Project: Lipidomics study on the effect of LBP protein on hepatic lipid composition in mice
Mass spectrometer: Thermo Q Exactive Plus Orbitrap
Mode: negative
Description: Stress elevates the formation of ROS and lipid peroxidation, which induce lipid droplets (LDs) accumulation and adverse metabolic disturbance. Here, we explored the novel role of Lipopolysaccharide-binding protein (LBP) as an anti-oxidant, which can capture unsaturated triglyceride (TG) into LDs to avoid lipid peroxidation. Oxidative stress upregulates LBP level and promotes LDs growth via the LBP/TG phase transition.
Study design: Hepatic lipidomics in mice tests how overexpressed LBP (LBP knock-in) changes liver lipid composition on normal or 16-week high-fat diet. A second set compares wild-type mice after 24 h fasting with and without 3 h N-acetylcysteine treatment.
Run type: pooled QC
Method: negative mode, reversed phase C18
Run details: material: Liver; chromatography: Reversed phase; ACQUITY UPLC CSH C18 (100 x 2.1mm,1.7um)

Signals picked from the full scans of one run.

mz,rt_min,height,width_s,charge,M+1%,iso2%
927.8127,17.48,1.8e5,22,1,72,-
951.8663,17.48,1.3e5,4,-,-,-
310.9289,17.48,9.1e4,52,-,-,-
919.7058,17.52,1.3e5,16,1,84,40
229.8724,17.52,1.3e5,136,-,-,-
1554.2187,17.55,2.0e5,6,1,117,74
929.8279,17.63,3.1e5,8,1,71,-
925.7973,17.63,1.5e5,8,1,77,-
211.8810,17.66,6.5e5,166,-,-,-
384.9329,17.66,2.1e5,42,-,-,-
975.8325,17.68,8.0e4,12,1,56,-
802.5557,17.73,2.0e5,14,1,52,-
804.5713,17.73,1.6e5,10,1,46,-
826.5563,17.73,1.3e5,15,1,48,-
830.5876,17.73,1.2e5,11,-,-,-
850.5564,17.73,1.2e5,14,1,59,-
854.5869,17.73,1.1e5,10,-,-,-
828.5703,17.73,7.4e4,10,-,-,-
262.7671,17.75,5.5e5,56,1,7,61
262.8780,17.75,4.5e5,22,-,-,-
375.7114,17.75,3.2e5,20,-,-,-
358.6980,17.75,2.0e5,53,-,-,-
377.7082,17.75,1.8e5,15,-,-,-
763.6058,17.75,1.6e5,7,1,43,-
283.7763,17.75,1.5e5,27,-,-,-
587.6870,17.75,1.4e5,53,-,-,-
379.7070,17.75,1.3e5,15,-,-,-
260.7701,17.77,4.4e5,56,-,-,-
266.7625,17.77,1.3e5,50,-,-,-
285.7732,17.77,1.2e5,34,-,-,-
931.8435,17.84,2.0e5,7,1,71,29
452.9199,17.84,1.5e5,55,-,-,-
447.6383,17.91,2.9e5,33,-,-,-
1190.0565,18.00,2.1e5,5,1,106,45
500.8235,18.00,1.1e5,37,-,-,-
804.5716,18.06,1.3e5,11,-,-,-
830.5870,18.06,8.9e4,7,-,-,-
1259.1211,18.18,5.0e5,4,1,58,-
216.9952,18.20,4.1e5,622,-,-,-
250.9799,18.29,1.1e5,208,-,-,-
257.8173,18.43,3.2e5,96,-,-,-
219.8435,18.43,2.9e5,102,-,-,-
221.8406,18.45,1.8e5,129,-,-,-
436.8179,18.45,7.1e4,58,-,-,-
522.1922,18.47,1.2e5,162,-,-,-
851.5591,18.50,7.3e4,14,1,50,-
255.8204,18.54,3.3e5,85,-,-,-
346.8797,18.54,2.0e5,85,1,13,41
344.8829,18.54,2.0e5,92,-,-,-
347.7555,18.54,7.1e4,49,-,-,-
218.8152,18.57,1.2e5,38,-,-,-
259.8144,18.57,1.2e5,71,-,-,-
297.8672,18.72,1.7e5,113,-,-,-
299.8642,18.72,1.6e5,121,-,-,-
241.9446,18.72,1.5e5,158,-,-,-
220.8123,18.72,1.2e5,49,-,-,-
586.0385,18.72,9.8e4,95,-,-,-
264.0284,18.82,1.9e5,181,-,-,-
261.8907,18.82,1.3e5,126,-,-,-
469.6196,19.00,7.4e4,32,-,-,-
350.1232,19.05,1.1e5,147,-,-,-
239.9476,19.07,4.0e5,161,-,-,-
214.9986,19.07,1.1e5,161,-,-,-
247.9811,19.09,1.1e5,219,-,-,-
252.7759,19.12,3.2e5,37,-,-,-
201.8004,19.12,1.4e5,62,-,-,-
644.9566,19.12,1.3e5,34,-,-,-
403.2617,19.12,9.7e4,159,-,-,-
289.7417,19.14,6.6e5,58,-,-,-
287.7447,19.14,6.4e5,15,-,-,-
291.7388,19.14,2.4e5,44,-,-,-
383.6739,19.14,1.3e5,28,-,-,-
310.7509,19.14,1.0e5,8,-,-,-
1786.6026,19.14,9.1e4,22,1,147,-
377.6847,19.14,8.0e4,16,-,-,-
202.9380,19.16,8.3e4,170,-,-,-
563.5504,19.18,6.5e5,23,-,-,-
494.1029,19.18,5.6e5,109,1,24,39
492.1061,19.18,5.0e5,113,1,25,-
473.6120,19.18,4.3e5,23,-,-,-
254.7730,19.18,2.1e5,44,-,-,-
344.7108,19.18,1.4e5,22,-,-,-
402.6861,19.18,1.3e5,11,-,-,-
584.0417,19.18,1.1e5,107,1,31,-
232.9295,19.21,1.2e5,178,-,-,-
1788.6186,19.25,1.1e5,18,1,93,-
500.3644,19.30,1.3e5,269,-,-,-
457.3144,19.30,9.3e4,83,-,-,-
443.2986,19.30,7.5e4,243,-,-,-
341.9199,19.34,1.0e5,111,-,-,-
317.9634,19.34,7.5e4,174,-,-,-
499.3611,19.37,4.2e5,359,-,-,-
471.3299,19.37,1.5e5,74,-,-,-
534.1528,19.39,1.1e5,66,1,28,-
1790.6308,19.39,8.7e4,17,1,86,-
331.8829,19.48,1.6e5,126,-,-,-
415.0396,19.48,1.2e5,116,-,-,-
266.1497,19.50,3.2e5,165,-,-,-
536.1499,19.57,1.0e5,79,1,26,-
746.4837,19.62,9.6e4,77,-,-,-
